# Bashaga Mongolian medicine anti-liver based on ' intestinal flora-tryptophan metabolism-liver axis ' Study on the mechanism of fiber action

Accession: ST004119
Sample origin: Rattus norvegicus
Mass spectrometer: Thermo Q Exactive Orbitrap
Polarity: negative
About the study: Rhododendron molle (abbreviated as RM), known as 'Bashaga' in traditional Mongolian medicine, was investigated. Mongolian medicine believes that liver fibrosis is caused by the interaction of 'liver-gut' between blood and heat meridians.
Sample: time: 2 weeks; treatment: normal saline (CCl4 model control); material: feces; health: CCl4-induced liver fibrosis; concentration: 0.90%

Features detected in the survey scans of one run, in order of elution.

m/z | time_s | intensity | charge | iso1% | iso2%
202.0826 | 78 | 1.3e5 | - | - | -
307.1148 | 78 | 1.3e5 | - | - | -
261.0730 | 78 | 1.2e5 | - | - | -
301.9256 | 78 | 1.0e5 | - | - | -
287.1361 | 78 | 9.0e4 | - | - | -
156.8944 | 78 | 8.4e4 | - | - | -
222.0981 | 78 | 8.2e4 | - | - | -
126.8798 | 78 | 8.0e4 | - | - | -
325.1075 | 78 | 7.9e4 | - | - | -
128.8769 | 78 | 6.0e4 | - | - | -
267.9443 | 80 | 5.3e5 | - | - | -
225.0612 | 80 | 4.9e5 | - | - | -
209.0661 | 80 | 4.7e5 | - | - | -
150.9696 | 80 | 4.6e5 | - | - | -
122.8930 | 80 | 4.5e5 | - | - | -
182.0120 | 80 | 4.4e5 | - | - | -
135.8937 | 80 | 4.3e5 | - | - | -
321.1304 | 80 | 4.1e5 | - | - | -
270.9588 | 80 | 3.8e5 | - | - | -
256.0497 | 80 | 3.8e5 | - | - | -
196.0278 | 80 | 3.8e5 | - | - | -
222.9914 | 80 | 3.8e5 | - | - | -
180.0327 | 80 | 3.4e5 | - | - | -
217.0476 | 80 | 3.4e5 | - | - | -
245.9708 | 80 | 3.3e5 | - | - | -
248.9707 | 80 | 3.2e5 | - | - | -
275.0540 | 80 | 2.9e5 | - | - | -
240.0180 | 80 | 2.8e5 | - | - | -
183.9699 | 80 | 2.8e5 | - | - | -
210.0072 | 80 | 2.7e5 | - | - | -
200.8047 | 80 | 2.6e5 | - | - | -
280.1038 | 80 | 2.6e5 | - | - | -
162.0762 | 80 | 2.5e5 | - | - | -
381.1086 | 80 | 2.5e5 | - | - | -
381.0864 | 80 | 2.2e5 | - | - | -
269.9415 | 80 | 2.2e5 | - | - | -
181.0709 | 80 | 2.2e5 | - | - | -
308.8846 | 80 | 2.1e5 | - | - | -
313.9498 | 80 | 2.0e5 | - | - | -
202.0715 | 80 | 2.0e5 | - | - | -
446.1778 | 80 | 1.9e5 | - | - | -
319.1147 | 80 | 1.8e5 | - | - | -
276.9879 | 80 | 1.8e5 | - | - | -
204.0871 | 80 | 1.7e5 | - | - | -
234.9338 | 80 | 1.7e5 | - | - | -
362.1569 | 80 | 1.6e5 | - | - | -
253.0564 | 80 | 1.6e5 | - | - | -
241.7931 | 80 | 1.6e5 | - | - | -
272.0076 | 80 | 1.5e5 | - | - | -
110.9840 | 80 | 1.4e5 | - | - | -
137.8907 | 80 | 1.4e5 | - | - | -
243.7902 | 80 | 1.4e5 | - | - | -
167.9962 | 80 | 1.3e5 | - | - | -
122.9745 | 80 | 1.3e5 | - | - | -
271.1047 | 80 | 1.3e5 | - | - | -
232.0935 | 80 | 1.3e5 | - | - | -
286.0604 | 80 | 1.2e5 | - | - | -
157.0133 | 80 | 1.2e5 | - | - | -
228.0621 | 80 | 1.2e5 | - | - | -
210.0436 | 80 | 1.2e5 | - | - | -
304.9240 | 80 | 1.2e5 | - | - | -
273.1459 | 80 | 1.2e5 | - | - | -
272.0452 | 80 | 1.1e5 | - | - | -
272.0621 | 80 | 1.0e5 | - | - | -
239.0770 | 80 | 1.0e5 | - | - | -
315.9801 | 80 | 9.9e4 | - | - | -
214.0203 | 80 | 9.7e4 | - | - | -
110.9745 | 80 | 9.1e4 | - | - | -
215.8681 | 80 | 8.5e4 | - | - | -
276.0297 | 80 | 7.6e4 | - | - | -
235.0027 | 80 | 7.4e4 | - | - | -
116.9309 | 80 | 7.3e4 | - | - | -
178.0713 | 82 | 2.5e5 | - | - | -
288.9526 | 82 | 1.8e5 | - | - | -
187.0186 | 82 | 1.8e5 | - | - | -
286.9536 | 82 | 1.6e5 | - | - | -
316.0708 | 82 | 1.5e5 | - | - | -
221.0234 | 82 | 1.4e5 | - | - | -
143.8641 | 82 | 1.3e5 | - | - | -
123.9008 | 82 | 1.3e5 | - | - | -
229.0019 | 82 | 1.2e5 | - | - | -
323.9785 | 82 | 1.2e5 | - | - | -
277.9730 | 82 | 1.2e5 | - | - | -
242.0339 | 82 | 1.1e5 | - | - | -
253.0135 | 82 | 1.1e5 | - | - | -
281.9235 | 82 | 1.1e5 | - | - | -
136.9087 | 82 | 1.0e5 | - | - | -
250.0933 | 82 | 9.7e4 | - | - | -
240.0546 | 82 | 8.8e4 | - | - | -
164.9264 | 82 | 8.4e4 | - | - | -
283.9393 | 82 | 6.8e4 | - | - | -
178.8832 | 82 | 5.5e4 | - | - | -
179.0012 | 84 | 5.2e5 | - | - | -
131.0338 | 84 | 5.1e5 | - | - | -
153.8676 | 84 | 4.8e5 | - | - | -
311.8842 | 84 | 4.2e5 | - | - | -
170.9960 | 84 | 4.2e5 | - | - | -
237.9334 | 84 | 4.0e5 | - | - | -
155.8646 | 84 | 3.2e5 | - | - | -
141.8670 | 84 | 2.5e5 | - | - | -
187.8602 | 84 | 2.2e5 | - | - | -
201.9200 | 84 | 1.6e5 | - | - | -
171.9456 | 84 | 1.3e5 | - | - | -
321.9629 | 84 | 1.3e5 | - | - | -
190.0713 | 84 | 1.2e5 | - | - | -
400.1474 | 84 | 1.1e5 | - | - | -
355.0885 | 84 | 1.1e5 | - | - | -
291.9526 | 84 | 1.0e5 | - | - | -
212.0229 | 84 | 9.6e4 | - | - | -
206.9964 | 84 | 8.0e4 | - | - | -
160.0606 | 87 | 4.8e5 | - | - | -
173.0560 | 87 | 3.7e5 | - | - | -
159.0766 | 87 | 3.3e5 | - | - | -
114.9329 | 87 | 3.2e5 | - | - | -
517.1410 | 87 | 3.1e5 | - | - | -
501.1937 | 87 | 3.1e5 | - | - | -
455.1022 | 87 | 2.9e5 | - | - | -
429.9974 | 87 | 2.7e5 | - | - | -
132.8667 | 87 | 2.6e5 | - | - | -
502.1782 | 87 | 2.5e5 | - | - | -
544.0733 | 87 | 2.4e5 | - | - | -
247.9623 | 87 | 2.4e5 | - | - | -
237.0184 | 87 | 2.3e5 | - | - | -
380.9245 | 87 | 2.2e5 | - | - | -
233.0776 | 87 | 2.1e5 | - | - | -
134.8637 | 87 | 2.1e5 | - | - | -
180.9804 | 87 | 2.0e5 | - | - | -
167.0011 | 87 | 1.9e5 | - | - | -
382.9212 | 87 | 1.8e5 | - | - | -
415.1096 | 87 | 1.8e5 | - | - | -
118.9257 | 87 | 1.7e5 | - | - | -
427.0177 | 87 | 1.6e5 | - | - | -
222.0073 | 87 | 1.5e5 | - | - | -
285.0287 | 87 | 1.5e5 | - | - | -
344.9477 | 87 | 1.4e5 | - | - | -
283.0614 | 87 | 1.3e5 | - | - | -
125.0233 | 87 | 1.3e5 | - | - | -
219.0981 | 87 | 1.2e5 | - | - | -
264.0726 | 87 | 1.1e5 | - | - | -
250.9979 | 87 | 1.1e5 | - | - | -
246.1094 | 87 | 1.0e5 | - | - | -
323.1458 | 87 | 9.8e4 | - | - | -
260.0888 | 87 | 9.4e4 | - | - | -
721.2012 | 87 | 9.0e4 | - | - | -
313.1144 | 87 | 7.2e4 | - | - | -
112.9980 | 87 | 5.8e4 | - | - | -
417.1252 | 89 | 5.0e5 | - | - | -
440.0258 | 89 | 4.7e5 | - | - | -
266.0882 | 89 | 4.7e5 | - | - | -
105.0181 | 89 | 4.6e5 | - | - | -
220.0822 | 89 | 4.6e5 | - | - | -
152.0013 | 89 | 4.3e5 | - | - | -
486.0322 | 89 | 4.0e5 | - | - | -
207.0505 | 89 | 3.7e5 | - | - | -
541.1353 | 89 | 3.5e5 | - | - | -
169.0167 | 89 | 2.9e5 | - | - | -
327.0936 | 89 | 2.9e5 | - | - | -
300.0395 | 89 | 2.8e5 | - | - | -
457.1203 | 89 | 2.3e5 | - | - | -
284.0447 | 89 | 2.2e5 | - | - | -
650.2149 | 89 | 2.0e5 | - | - | -
344.0836 | 89 | 1.9e5 | - | - | -
315.0769 | 89 | 1.9e5 | - | - | -
224.0230 | 89 | 1.7e5 | - | - | -
323.0987 | 89 | 1.7e5 | - | - | -
339.0941 | 89 | 1.5e5 | - | - | -
234.0617 | 89 | 1.5e5 | - | - | -
262.0569 | 89 | 1.4e5 | - | - | -
115.0388 | 89 | 1.4e5 | - | - | -
319.9842 | 89 | 1.3e5 | - | - | -
204.0508 | 89 | 1.3e5 | - | - | -
482.0372 | 89 | 1.2e5 | - | - | -
254.0340 | 89 | 1.1e5 | - | - | -
255.0179 | 89 | 1.1e5 | - | - | -
418.1121 | 89 | 9.9e4 | - | - | -
389.0760 | 89 | 9.4e4 | - | - | -
170.0450 | 89 | 9.0e4 | - | - | -
136.8619 | 89 | 8.9e4 | - | - | -
325.0784 | 89 | 8.9e4 | - | - | -
389.1681 | 89 | 8.3e4 | - | - | -
309.0831 | 89 | 8.2e4 | - | - | -
112.9844 | 89 | 8.2e4 | - | - | -
399.1157 | 89 | 7.9e4 | - | - | -
375.0603 | 89 | 7.5e4 | - | - | -
345.0498 | 89 | 6.6e4 | - | - | -
159.0290 | 89 | 6.5e4 | - | - | -
290.0886 | 89 | 5.4e4 | - | - | -
232.0824 | 89 | 5.2e4 | - | - | -
311.0986 | 91 | 4.5e5 | - | - | -
552.2048 | 91 | 4.5e5 | - | - | -
445.1315 | 91 | 4.3e5 | - | - | -
252.0183 | 91 | 4.2e5 | - | - | -
519.1569 | 91 | 4.2e5 | - | - | -
301.1042 | 91 | 3.7e5 | - | - | -
235.0457 | 91 | 3.5e5 | - | - | -
383.1198 | 91 | 3.4e5 | - | - | -
274.1047 | 91 | 3.3e5 | - | - | -
307.0720 | 91 | 3.2e5 | - | - | -
282.0290 | 91 | 3.1e5 | - | - | -
579.1779 | 91 | 2.9e5 | - | - | -
220.0394 | 91 | 2.4e5 | - | - | -
428.1405 | 91 | 2.0e5 | - | - | -
155.0452 | 91 | 1.7e5 | - | - | -
285.0220 | 91 | 1.7e5 | - | - | -
247.0934 | 91 | 1.6e5 | - | - | -
251.0772 | 91 | 1.4e5 | - | - | -
236.0232 | 91 | 1.4e5 | - | - | -
253.1193 | 91 | 1.4e5 | - | - | -
211.0276 | 91 | 1.4e5 | - | - | -
283.1035 | 91 | 1.2e5 | - | - | -
193.0170 | 91 | 1.2e5 | - | - | -
191.0555 | 91 | 1.2e5 | - | - | -
253.0023 | 91 | 1.1e5 | - | - | -
253.0929 | 91 | 1.1e5 | - | - | -
267.0988 | 91 | 1.1e5 | - | - | -
216.0985 | 91 | 1.1e5 | - | - | -
429.1248 | 91 | 1.1e5 | - | - | -
483.0999 | 91 | 1.0e5 | - | - | -
227.1145 | 91 | 9.3e4 | - | - | -
152.0108 | 91 | 9.1e4 | - | - | -
305.1357 | 91 | 8.9e4 | - | - | -
333.1307 | 91 | 8.6e4 | - | - | -
267.0180 | 91 | 8.1e4 | - | - | -
132.9224 | 91 | 7.9e4 | - | - | -
142.0498 | 91 | 7.8e4 | - | - | -
602.0789 | 91 | 7.4e4 | - | - | -
308.1353 | 91 | 7.4e4 | - | - | -
271.0131 | 91 | 7.3e4 | - | - | -
439.1571 | 91 | 6.6e4 | - | - | -
268.0498 | 91 | 6.4e4 | - | - | -
741.2314 | 91 | 6.3e4 | - | - | -
245.0775 | 91 | 6.1e4 | - | - | -
278.0453 | 91 | 5.7e4 | - | - | -
185.0560 | 91 | 3.8e4 | - | - | -
203.0668 | 93 | 5.3e5 | - | - | -
374.0943 | 93 | 5.2e5 | - | - | -
177.0397 | 93 | 4.8e5 | - | - | -
223.1084 | 93 | 4.7e5 | - | - | -
182.0563 | 93 | 3.3e5 | - | - | -
237.0612 | 93 | 3.1e5 | - | - | -
238.1294 | 93 | 3.0e5 | - | - | -
476.1257 | 93 | 2.4e5 | - | - | -
200.0670 | 93 | 2.3e5 | - | - | -
728.2105 | 93 | 2.2e5 | - | - | -
392.2406 | 93 | 2.2e5 | - | - | -
173.0923 | 93 | 2.2e5 | - | - | -
189.0621 | 93 | 2.2e5 | - | - | -
174.0764 | 93 | 2.1e5 | - | - | -
473.1516 | 93 | 2.1e5 | - | - | -
338.1096 | 93 | 2.0e5 | - | - | -
536.1470 | 93 | 1.9e5 | - | - | -
187.1081 | 93 | 1.9e5 | - | - | -
243.0985 | 93 | 1.9e5 | - | - | -
318.1306 | 93 | 1.8e5 | - | - | -
483.1357 | 93 | 1.7e5 | - | - | -
164.9854 | 93 | 1.7e5 | - | - | -
332.2193 | 93 | 1.7e5 | - | - | -
481.1679 | 93 | 1.6e5 | - | - | -
306.1129 | 93 | 1.5e5 | - | - | -
146.0561 | 93 | 1.5e5 | - | - | -
171.0403 | 93 | 1.4e5 | - | - | -
244.0937 | 93 | 1.3e5 | - | - | -
138.0662 | 93 | 1.1e5 | - | - | -
486.1583 | 93 | 1.1e5 | - | - | -
196.0721 | 93 | 1.0e5 | - | - | -
213.0876 | 93 | 1.0e5 | - | - | -
168.0770 | 93 | 1.0e5 | - | - | -
219.0506 | 93 | 1.0e5 | - | - | -
337.0785 | 93 | 9.6e4 | - | - | -
203.0126 | 93 | 8.8e4 | - | - | -
193.0711 | 93 | 8.4e4 | - | - | -
413.1302 | 93 | 8.0e4 | - | - | -
117.0182 | 93 | 8.0e4 | - | - | -
201.0875 | 93 | 7.6e4 | - | - | -
188.0921 | 93 | 6.9e4 | - | - | -
557.0801 | 93 | 6.0e4 | - | - | -
118.9316 | 93 | 5.1e4 | - | - | -
890.2621 | 93 | 4.3e4 | - | - | -
139.0503 | 95 | 4.0e5 | - | - | -
238.9762 | 95 | 5.7e4 | - | - | -
214.8796 | 97 | 4.4e5 | - | - | -
187.8604 | 97 | 2.5e5 | - | - | -
168.8861 | 97 | 1.8e5 | - | - | -
216.8764 | 97 | 1.5e5 | - | - | -
189.8574 | 97 | 1.5e5 | - | - | -
257.8191 | 97 | 6.1e4 | - | - | -
170.8833 | 97 | 5.9e4 | - | - | -
255.8221 | 97 | 5.9e4 | - | - | -
219.8450 | 97 | 5.0e4 | - | - | -
289.9233 | 97 | 3.6e4 | - | - | -
328.9247 | 97 | 3.3e4 | - | - | -
209.9485 | 99 | 4.9e5 | 1 | 10 | 13
195.9054 | 99 | 2.8e5 | - | - | -
146.9649 | 99 | 2.8e5 | - | - | -
186.8969 | 99 | 1.1e5 | - | - | -
287.9263 | 99 | 5.1e4 | - | - | -
159.8778 | 99 | 3.0e4 | - | - | -
159.8859 | 99 | 2.8e4 | - | - | -
178.9770 | 99 | 2.8e4 | - | - | -
180.8989 | 101 | 5.1e4 | - | - | -
136.9088 | 101 | 4.7e4 | - | - | -
192.9582 | 101 | 3.8e4 | - | - | -
144.9423 | 101 | 3.6e4 | - | - | -
175.9679 | 101 | 3.3e4 | - | - | -
201.9055 | 101 | 2.9e4 | - | - | -
188.9325 | 101 | 2.8e4 | - | - | -
249.8918 | 104 | 4.2e4 | - | - | -
268.5055 | 104 | 3.6e4 | - | - | -
308.8638 | 104 | 3.0e4 | - | - | -
246.8862 | 104 | 2.9e4 | - | - | -
114.9504 | 104 | 2.8e4 | - | - | -
170.9407 | 104 | 2.8e4 | - | - | -
185.8921 | 104 | 2.7e4 | - | - | -
187.9411 | 106 | 1.3e5 | - | - | -
226.9089 | 106 | 5.6e4 | - | - | -
268.9199 | 106 | 4.8e4 | - | - | -
196.9258 | 106 | 4.4e4 | - | - | -
245.9033 | 106 | 3.9e4 | - | - | -
189.8699 | 106 | 3.5e4 | - | - | -
249.9290 | 106 | 3.4e4 | - | - | -
183.9125 | 106 | 3.2e4 | - | - | -
190.9278 | 108 | 3.4e5 | - | - | -
125.8720 | 108 | 1.8e5 | - | - | -
209.8333 | 108 | 8.4e4 | - | - | -
241.8824 | 108 | 5.2e4 | - | - | -
320.8865 | 108 | 4.1e4 | - | - | -
341.8364 | 108 | 3.7e4 | - | - | -
183.8763 | 108 | 3.6e4 | - | - | -
291.9889 | 108 | 2.9e4 | - | - | -
305.8607 | 108 | 2.7e4 | - | - | -
218.8528 | 108 | 2.7e4 | - | - | -
207.9181 | 110 | 1.7e5 | - | - | -
215.8681 | 110 | 1.1e5 | - | - | -
161.8489 | 110 | 8.8e4 | - | - | -
163.8965 | 110 | 8.4e4 | - | - | -
324.8462 | 110 | 8.2e4 | - | - | -
232.9391 | 110 | 7.3e4 | - | - | -
205.9150 | 110 | 6.1e4 | - | - | -
241.9113 | 110 | 5.9e4 | - | - | -
115.0025 | 110 | 5.5e4 | - | - | -
214.8919 | 110 | 5.2e4 | - | - | -
148.9178 | 110 | 5.1e4 | - | - | -
188.9121 | 110 | 5.0e4 | - | - | -
248.9217 | 110 | 4.8e4 | - | - | -
217.8604 | 110 | 4.6e4 | - | - | -
192.9282 | 110 | 4.5e4 | - | - | -
152.8939 | 110 | 3.9e4 | - | - | -
172.8627 | 110 | 3.8e4 | - | - | -
297.8272 | 110 | 3.7e4 | - | - | -
206.8239 | 110 | 3.4e4 | - | - | -
251.8221 | 110 | 3.3e4 | - | - | -
197.9058 | 110 | 3.2e4 | - | - | -
209.9184 | 110 | 3.1e4 | - | - | -
369.8438 | 110 | 3.0e4 | - | - | -
292.0066 | 110 | 2.9e4 | - | - | -
308.8738 | 110 | 2.7e4 | - | - | -
199.8044 | 112 | 5.3e5 | - | - | -
205.8392 | 112 | 2.8e5 | - | - | -
207.8362 | 112 | 2.6e5 | - | - | -
216.8533 | 112 | 2.5e5 | - | - | -
191.9456 | 112 | 1.6e5 | - | - | -
231.8824 | 112 | 1.4e5 | - | - | -
224.9085 | 112 | 1.2e5 | - | - | -
163.9279 | 112 | 1.2e5 | - | - | -
127.8691 | 112 | 1.2e5 | - | - | -
321.0829 | 112 | 1.1e5 | - | - | -
163.8460 | 112 | 8.6e4 | - | - | -
253.8428 | 112 | 8.0e4 | - | - | -
177.8439 | 112 | 7.6e4 | - | - | -
218.8761 | 112 | 7.5e4 | - | - | -
303.0722 | 112 | 7.4e4 | - | - | -
239.9031 | 112 | 7.2e4 | - | - | -
258.9017 | 112 | 6.4e4 | - | - | -
129.9352 | 112 | 6.0e4 | - | - | -
119.9064 | 112 | 4.8e4 | - | - | -
303.8869 | 112 | 4.7e4 | - | - | -
123.9453 | 112 | 4.4e4 | - | - | -
116.9316 | 112 | 4.3e4 | - | - | -
171.8653 | 112 | 4.0e4 | - | - | -
189.8505 | 112 | 4.0e4 | - | - | -
250.8458 | 112 | 3.8e4 | - | - | -
241.7931 | 112 | 3.4e4 | - | - | -
155.0010 | 112 | 3.1e4 | - | - | -
378.7785 | 112 | 2.9e4 | - | - | -
153.0217 | 112 | 2.9e4 | - | - | -
268.8126 | 112 | 2.8e4 | - | - | -
290.8538 | 112 | 2.8e4 | - | - | -
251.8458 | 114 | 4.5e5 | - | - | -
210.0879 | 114 | 3.1e5 | - | - | -
226.8236 | 114 | 2.9e5 | - | - | -
232.8584 | 114 | 1.5e5 | - | - | -
338.1096 | 114 | 1.3e5 | - | - | -
234.8555 | 114 | 1.0e5 | - | - | -
362.8756 | 114 | 8.4e4 | 1 | 21 | -
208.9360 | 114 | 8.4e4 | - | - | -
198.9358 | 114 | 7.3e4 | - | - | -
217.8653 | 114 | 7.0e4 | - | - | -
220.8342 | 114 | 6.9e4 | - | - | -
179.8410 | 114 | 6.3e4 | - | - | -
286.8967 | 114 | 5.8e4 | - | - | -
